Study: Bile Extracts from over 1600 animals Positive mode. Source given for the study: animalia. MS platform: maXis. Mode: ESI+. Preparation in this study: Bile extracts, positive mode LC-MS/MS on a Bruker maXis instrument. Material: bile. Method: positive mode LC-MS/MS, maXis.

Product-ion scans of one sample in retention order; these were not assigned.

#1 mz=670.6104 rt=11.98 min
135.003[8]
158.966[10]
162.059[6]
226.886[6]
226.947[31]
227.954[5]
259.065[5]
282.289[5]
315.007[7]
605.539[7]
670.609[100]

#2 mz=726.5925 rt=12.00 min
135.007[8]
146.984[16]
158.965[12]
226.950[7]
360.213[8]
542.500[29]
543.483[22]
658.468[5]
658.515[12]
658.610[100]
659.611[42]
660.625[10]
666.473[12]
667.434[7]
667.493[6]
668.515[5]
685.316[6]
685.358[6]
685.432[39]
686.339[6]
686.432[16]
723.616[5]

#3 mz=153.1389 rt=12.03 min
96.079[8]
98.063[5]
98.084[4]
110.097[3]
122.097[3]
125.107[10]
153.136[100]

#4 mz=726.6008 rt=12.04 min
146.982[5]
216.909[2]
226.954[6]
520.503[4]
542.486[15]
543.504[5]
658.470[4]
658.613[100]
659.400[2]
659.480[3]
659.539[6]
659.613[47]
660.613[6]
661.626[2]
666.360[2]
666.473[12]
667.466[4]
685.304[2]
685.430[17]
686.446[9]
687.434[3]

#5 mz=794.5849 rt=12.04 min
135.004[7]
146.987[3]
158.957[3]
200.955[3]
226.953[11]
227.957[4]
270.974[7]
300.135[3]
542.461[4]
542.495[9]
543.485[6]
658.428[3]
658.474[4]
658.614[100]
659.489[3]
659.614[41]
660.565[5]
660.619[10]
666.488[10]
667.497[5]
725.507[3]
725.567[11]

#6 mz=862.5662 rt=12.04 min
158.964[67]
176.980[6]
226.914[10]
226.951[100]
227.954[12]
247.082[5]
294.948[5]
295.934[5]
399.203[5]
474.894[5]
542.489[7]
543.491[5]
557.419[8]
655.411[5]
658.604[21]
659.596[5]
659.637[8]
660.595[11]
666.415[5]
666.463[12]
668.496[6]
725.563[10]

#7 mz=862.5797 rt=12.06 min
158.907[3]
158.964[80]
216.910[4]
226.892[6]
226.951[100]
227.937[4]
270.978[6]
311.302[4]
336.922[4]
362.939[7]
535.434[4]
542.489[14]
557.365[4]
622.136[4]
658.617[22]
659.600[9]
659.646[8]
666.487[9]
667.416[4]
725.499[4]
725.560[14]
860.469[4]

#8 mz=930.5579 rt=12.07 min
158.963[20]
226.897[4]
226.951[100]
227.946[4]
270.971[3]
294.944[7]
362.921[4]
542.491[3]
658.537[4]
658.619[13]
659.620[4]
660.558[2]
666.490[3]
790.457[2]

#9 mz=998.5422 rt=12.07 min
158.927[2]
158.964[29]
200.950[2]
226.951[100]
227.955[9]
228.959[2]
294.913[3]
294.943[10]
298.027[2]
362.906[4]
515.911[2]
658.596[9]
659.616[5]
725.550[4]

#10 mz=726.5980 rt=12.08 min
146.981[3]
226.949[2]
542.393[2]
542.495[11]
543.502[3]
658.611[100]
659.497[4]
659.614[47]
660.536[3]
660.620[14]
666.483[7]
667.486[4]
685.435[5]
686.443[4]

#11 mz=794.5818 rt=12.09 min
158.964[3]
226.950[8]
542.481[12]
543.496[2]
658.379[2]
658.609[100]
659.613[49]
660.610[13]
661.613[3]
666.473[4]
725.558[5]
726.556[3]

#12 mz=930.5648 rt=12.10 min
158.964[31]
226.951[100]
227.949[4]
270.977[3]
294.936[9]
362.925[3]
542.483[2]
658.502[4]
658.548[5]
658.617[14]
659.613[5]
660.608[3]
666.457[3]
666.494[3]
725.557[10]
